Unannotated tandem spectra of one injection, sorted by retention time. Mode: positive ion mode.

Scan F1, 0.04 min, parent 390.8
112.6: 0.05
148.9: 1.00
166.6: 0.42
259.7: 0.03
260.5: 0.22
278.6: 0.77

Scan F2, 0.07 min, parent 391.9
112.6: 0.04
148.9: 0.68
166.7: 0.28
259.6: 0.04
260.4: 0.48
278.7: 1.00

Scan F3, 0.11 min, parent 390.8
112.6: 0.05
148.9: 1.00
166.6: 0.50
260.4: 0.20
278.6: 0.73

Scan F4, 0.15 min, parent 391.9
112.5: 0.06
148.9: 0.73
166.7: 0.28
259.2: 0.06
260.4: 0.58
278.6: 1.00
279.7: 0.03

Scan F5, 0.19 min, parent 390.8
148.9: 1.00
166.7: 0.39
260.3: 0.24
278.7: 0.66

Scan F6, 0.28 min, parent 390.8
112.5: 0.04
148.9: 1.00
166.0: 0.03
166.7: 0.47
259.7: 0.05
260.4: 0.17
278.6: 0.69

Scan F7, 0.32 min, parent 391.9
112.7: 0.04
148.9: 0.68
166.7: 0.26
260.3: 0.47
278.7: 1.00
279.6: 0.03

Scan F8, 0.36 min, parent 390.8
112.6: 0.04
148.9: 1.00
166.7: 0.39
259.8: 0.05
260.5: 0.19
277.7: 0.04
278.7: 0.81

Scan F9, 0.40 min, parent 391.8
112.7: 0.05
148.9: 0.73
166.6: 0.32
259.3: 0.08
260.4: 0.46
278.6: 1.00

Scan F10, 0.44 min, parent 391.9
112.5: 0.06
148.9: 0.89
166.6: 0.39
258.5: 0.05
259.6: 0.13
260.4: 0.55
277.9: 0.04
278.7: 1.00
279.8: 0.06

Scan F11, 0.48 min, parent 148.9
72.6: 0.04
94.6: 0.02
104.8: 0.02
106.4: 0.05
119.6: 0.02
120.2: 0.02
120.9: 0.08
130.8: 0.03
131.8: 0.03
133.7: 0.01
148.9: 1.00

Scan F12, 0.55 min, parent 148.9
72.7: 0.01
92.6: 0.03
103.6: 0.01
104.8: 0.03
106.9: 0.03
107.9: 0.01
120.6: 0.02
130.6: 0.05
132.8: 0.02
148.8: 1.00

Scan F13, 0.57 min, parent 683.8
238.4: 0.03
268.6: 0.04
340.7: 0.04
354.9: 0.16
357.0: 0.04
358.4: 0.39
367.8: 0.03
428.7: 1.00

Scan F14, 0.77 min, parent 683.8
238.6: 0.06
266.6: 0.06
284.6: 0.07
294.8: 0.03
342.4: 0.04
352.0: 0.04
354.7: 0.11
358.4: 0.17
428.7: 1.00
444.6: 0.05
650.8: 0.06
683.7: 0.13

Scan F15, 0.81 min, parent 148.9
106.8: 0.02
119.6: 0.02
132.1: 0.01
148.8: 1.00

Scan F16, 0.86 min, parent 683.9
225.0: 0.04
284.4: 0.11
340.8: 0.04
354.8: 0.15
358.3: 0.27
428.1: 0.07
428.7: 1.00
683.9: 0.05

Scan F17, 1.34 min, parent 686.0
284.5: 0.05
285.6: 0.05
354.8: 0.10
355.9: 0.11
356.8: 0.08
357.8: 0.04
358.5: 0.16
359.6: 0.11
360.5: 0.09
428.8: 0.55
429.8: 1.00
430.8: 0.78
445.1: 0.04
446.3: 0.04
667.6: 0.05
685.8: 0.15

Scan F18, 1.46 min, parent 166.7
82.0: 0.05
104.7: 0.09
106.4: 0.06
108.6: 0.06
148.8: 1.00
166.9: 0.99

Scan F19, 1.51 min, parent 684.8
354.8: 0.12
355.9: 0.05
358.5: 0.11
359.4: 0.06
428.8: 1.00
429.8: 0.30
444.6: 0.04
666.6: 0.03

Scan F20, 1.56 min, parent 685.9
298.8: 0.03
354.7: 0.06
355.7: 0.07
356.7: 0.03
358.5: 0.21
359.4: 0.16
360.4: 0.13
371.7: 0.03
428.8: 0.75
429.8: 1.00
430.8: 0.57
445.8: 0.04
446.9: 0.04
685.8: 0.08

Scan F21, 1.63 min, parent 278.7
112.7: 0.08
134.5: 0.04
137.8: 0.06
148.8: 0.36
166.6: 0.81
198.7: 0.05
202.2: 0.10
204.5: 1.00
222.8: 0.09
236.6: 0.10
246.8: 0.16
260.6: 0.27
278.9: 0.46

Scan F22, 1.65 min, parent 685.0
298.7: 0.04
340.9: 0.03
354.9: 0.14
355.9: 0.06
357.7: 0.06
358.5: 0.22
359.5: 0.19
428.7: 1.00
429.8: 0.71
444.7: 0.05
666.7: 0.05
684.8: 0.12

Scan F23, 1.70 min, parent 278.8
122.7: 0.05
140.7: 0.06
149.0: 0.10
162.2: 0.03
166.6: 0.23
174.6: 0.04
190.6: 0.04
203.9: 0.05
204.5: 1.00
220.7: 0.06
222.3: 0.03
260.5: 0.24
278.8: 0.29

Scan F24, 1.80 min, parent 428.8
340.9: 0.04
357.8: 0.14
358.5: 1.00
360.5: 0.05
410.8: 0.04
428.6: 0.22

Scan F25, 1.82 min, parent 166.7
104.5: 0.03
120.7: 0.03
121.5: 0.03
138.7: 0.08
148.8: 0.80
166.8: 1.00

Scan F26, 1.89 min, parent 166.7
83.8: 0.03
96.8: 0.02
104.7: 0.11
106.5: 0.02
122.6: 0.05
136.9: 0.03
138.9: 0.08
147.7: 0.03
148.8: 0.76
152.7: 0.05
166.9: 1.00

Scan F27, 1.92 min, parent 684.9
298.5: 0.03
354.8: 0.12
355.8: 0.06
358.4: 0.30
359.5: 0.12
428.8: 1.00
429.7: 0.30
444.8: 0.03
446.1: 0.03
666.4: 0.04
683.1: 0.05

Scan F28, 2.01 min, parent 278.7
86.7: 0.05
125.0: 0.11
148.8: 0.78
155.8: 0.03
165.6: 0.16
166.7: 1.00
182.6: 0.04
203.3: 0.15
204.6: 0.95
223.0: 0.05
228.5: 0.07
236.8: 0.04
249.9: 0.45
250.5: 0.07
259.8: 0.41
260.9: 0.45
265.9: 0.18
279.0: 0.72

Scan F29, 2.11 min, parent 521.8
347.8: 0.13
390.7: 0.09
394.4: 0.26
407.0: 0.11
409.7: 0.58
444.6: 0.17
461.1: 0.16
475.8: 0.18
507.3: 0.08
512.0: 0.11
522.2: 1.00

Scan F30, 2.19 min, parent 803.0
349.9: 0.29
601.8: 1.00
616.0: 0.56
672.5: 0.82
691.9: 0.73
783.6: 0.40

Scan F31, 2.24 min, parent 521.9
220.7: 0.17
221.6: 0.10
283.4: 0.08
297.2: 0.11
299.7: 0.10
313.6: 0.12
333.6: 0.14
341.4: 0.09
346.5: 0.11
359.7: 0.09
365.8: 0.09
389.8: 0.14
390.7: 1.00
395.3: 0.38
409.0: 0.25
409.6: 1.00
462.5: 0.21
472.6: 0.16
475.6: 0.12
476.7: 0.27
493.2: 0.08
494.4: 0.09
502.5: 0.11
503.9: 0.14
505.1: 0.09
505.8: 0.20
519.9: 0.17
521.9: 0.23

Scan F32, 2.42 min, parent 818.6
621.1: 0.06
628.0: 0.10
643.8: 0.46
655.6: 0.20
689.0: 0.11
754.4: 0.06
773.6: 0.05
782.6: 0.20
799.9: 0.28
818.4: 1.00

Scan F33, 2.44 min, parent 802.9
354.6: 0.23
412.9: 0.21
592.4: 0.28
656.4: 0.16
670.1: 0.06
684.2: 0.10
689.6: 0.41
728.7: 0.08
730.8: 0.27
744.7: 0.25
769.7: 0.74
771.1: 0.04
783.8: 0.27
803.2: 1.00

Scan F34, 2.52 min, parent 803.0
387.8: 0.56
412.7: 0.69
413.3: 0.43
476.8: 0.03
557.8: 0.54
558.8: 0.16
575.0: 0.43
645.2: 0.34
654.9: 0.11
738.1: 0.36
758.2: 0.15
784.4: 0.19
803.3: 1.00

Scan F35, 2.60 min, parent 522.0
206.5: 0.10
228.3: 0.03
355.9: 0.05
374.0: 0.04
390.7: 1.00
395.6: 0.09
408.9: 0.06
409.7: 0.15
417.2: 0.04
431.7: 0.06
440.6: 0.05
504.3: 0.03
522.1: 0.09

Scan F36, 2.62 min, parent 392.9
112.4: 0.08
148.9: 0.76
149.9: 0.33
163.2: 0.06
166.7: 0.25
167.7: 0.15
168.7: 0.13
180.6: 0.06
259.8: 0.06
260.6: 0.31
261.5: 0.43
262.6: 0.07
278.6: 0.36
279.6: 1.00
280.7: 0.18
393.0: 0.03

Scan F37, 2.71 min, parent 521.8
225.4: 0.18
226.8: 0.17
278.5: 0.03
283.0: 0.19
299.3: 0.13
300.7: 0.22
301.7: 0.08
312.3: 0.07
313.7: 0.09
314.7: 0.04
338.8: 0.14
341.7: 0.16
365.0: 0.32
370.1: 0.06
390.6: 0.19
395.6: 0.22
409.6: 1.00
410.9: 0.09
446.2: 0.05
454.8: 0.18
465.4: 0.13
489.6: 0.08
502.0: 0.04
503.8: 0.18
505.9: 0.10

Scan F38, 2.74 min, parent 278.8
115.7: 0.04
122.8: 0.05
148.8: 0.79
161.0: 0.11
163.0: 0.04
165.7: 0.13
166.7: 0.82
180.8: 0.05
202.7: 0.04
204.5: 1.00
221.0: 0.11
250.9: 0.05
260.6: 0.08
261.8: 0.05
278.8: 0.39

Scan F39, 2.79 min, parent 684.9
284.7: 0.05
298.5: 0.04
354.9: 0.13
355.8: 0.06
356.7: 0.03
358.4: 0.18
359.4: 0.12
372.3: 0.05
428.8: 1.00
429.8: 0.63
444.9: 0.03
460.4: 0.13
461.4: 0.08
666.6: 0.04
682.9: 0.03
684.8: 0.13

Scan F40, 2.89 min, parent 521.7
297.6: 0.09
351.3: 0.07
365.4: 0.09
395.6: 0.30
397.5: 0.03
409.5: 1.00
505.4: 0.04

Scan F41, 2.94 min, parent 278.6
96.5: 0.18
112.1: 0.12
114.8: 0.07
138.0: 0.16
147.0: 0.15
148.7: 0.47
156.6: 0.07
163.8: 0.09
166.5: 0.63
168.6: 0.05
172.6: 0.04
177.6: 0.11
179.9: 0.10
192.3: 0.04
199.8: 0.06
203.9: 0.58
204.6: 1.00
208.9: 0.05
209.8: 0.16
242.7: 0.14
246.0: 0.09
260.6: 0.77
262.0: 0.04
263.3: 0.25
278.8: 0.68

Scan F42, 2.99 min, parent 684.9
284.4: 0.05
298.5: 0.04
354.8: 0.16
355.7: 0.09
358.6: 0.17
359.5: 0.04
372.4: 0.06
386.3: 0.04
428.7: 1.00
429.8: 0.46
444.6: 0.07
460.3: 0.12
650.6: 0.03
683.1: 0.15
685.0: 0.09

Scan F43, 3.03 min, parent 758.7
264.9: 0.03
266.7: 0.10
280.8: 0.17
282.4: 0.06
296.5: 0.04
297.7: 0.17
298.5: 0.79
299.4: 0.08
312.5: 0.12
354.7: 0.13
358.4: 0.13
414.8: 0.04
428.7: 0.47
429.9: 0.04
444.7: 0.06
502.7: 1.00
503.8: 0.07
534.3: 0.04
740.5: 0.11
759.0: 0.03

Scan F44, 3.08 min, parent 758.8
266.8: 0.06
280.8: 0.19
282.5: 0.05
296.9: 0.07
297.6: 0.05
298.5: 0.90
299.5: 0.09
312.5: 0.15
354.8: 0.05
355.9: 0.05
358.5: 0.17
359.4: 0.04
372.4: 0.03
414.7: 0.05
428.7: 0.53
429.8: 0.09
502.7: 1.00
503.7: 0.08
740.0: 0.03
740.6: 0.06

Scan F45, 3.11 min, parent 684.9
312.6: 0.03
354.8: 0.08
355.8: 0.04
358.4: 0.19
359.4: 0.07
428.7: 1.00
429.7: 0.33
444.7: 0.04
460.4: 0.04
666.4: 0.04

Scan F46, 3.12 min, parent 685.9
354.8: 0.09
355.8: 0.14
356.9: 0.07
358.0: 0.06
358.6: 0.26
359.5: 0.11
360.4: 0.18
372.1: 0.04
372.8: 0.05
373.7: 0.05
376.4: 0.03
428.8: 1.00
429.8: 0.91
430.7: 0.75
445.7: 0.08
447.5: 0.04
460.4: 0.04
461.4: 0.04
462.7: 0.04
667.7: 0.05
685.8: 0.09

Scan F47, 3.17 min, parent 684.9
298.6: 0.03
354.8: 0.06
358.4: 0.16
359.5: 0.14
428.8: 1.00
429.8: 0.43
444.6: 0.04
446.4: 0.04
460.4: 0.04
683.1: 0.04
684.9: 0.03

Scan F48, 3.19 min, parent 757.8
238.4: 0.04
266.8: 0.09
280.9: 0.09
282.5: 0.07
284.7: 0.04
297.4: 0.07
298.5: 1.00
312.4: 0.15
344.1: 0.03
358.2: 0.25
372.5: 0.04
414.8: 0.05
428.6: 0.56
460.5: 0.05
502.7: 0.73
757.8: 0.04

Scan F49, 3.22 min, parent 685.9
238.7: 0.04
285.8: 0.04
295.3: 0.03
298.4: 0.05
354.8: 0.11
355.9: 0.06
356.8: 0.07
358.0: 0.12
358.7: 0.14
359.6: 0.14
360.4: 0.14
372.6: 0.09
373.6: 0.04
374.6: 0.05
386.1: 0.05
387.3: 0.03
428.8: 0.82
429.8: 1.00
430.8: 0.74
445.9: 0.05
460.4: 0.04
461.5: 0.06
462.3: 0.05
667.5: 0.05
686.0: 0.11

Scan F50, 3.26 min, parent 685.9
298.7: 0.04
354.8: 0.09
355.7: 0.06
356.9: 0.06
358.5: 0.26
359.6: 0.16
360.5: 0.11
370.5: 0.04
372.5: 0.07
374.5: 0.04
428.8: 0.68
429.8: 1.00
430.8: 0.60
445.8: 0.06
460.7: 0.04
461.6: 0.04
667.7: 0.09
685.7: 0.08

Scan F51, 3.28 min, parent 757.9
266.7: 0.08
268.3: 0.06
280.8: 0.09
282.4: 0.17
284.7: 0.05
296.6: 0.03
297.8: 0.22
298.5: 1.00
312.3: 0.08
354.6: 0.09
358.4: 0.27
371.0: 0.05
372.4: 0.04
414.7: 0.06
428.2: 0.10
428.8: 0.45
444.3: 0.03
502.7: 0.77
751.0: 0.05

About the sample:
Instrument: LCQ Advantage
This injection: run type: medium control; treatment: taurolithocholic acid (TLCA)
Dataset: Biofilm inhibitor taurolithocholic acid alters colony morphology, specialized metabolism, and virulence of Pseudomonas aeruginosa
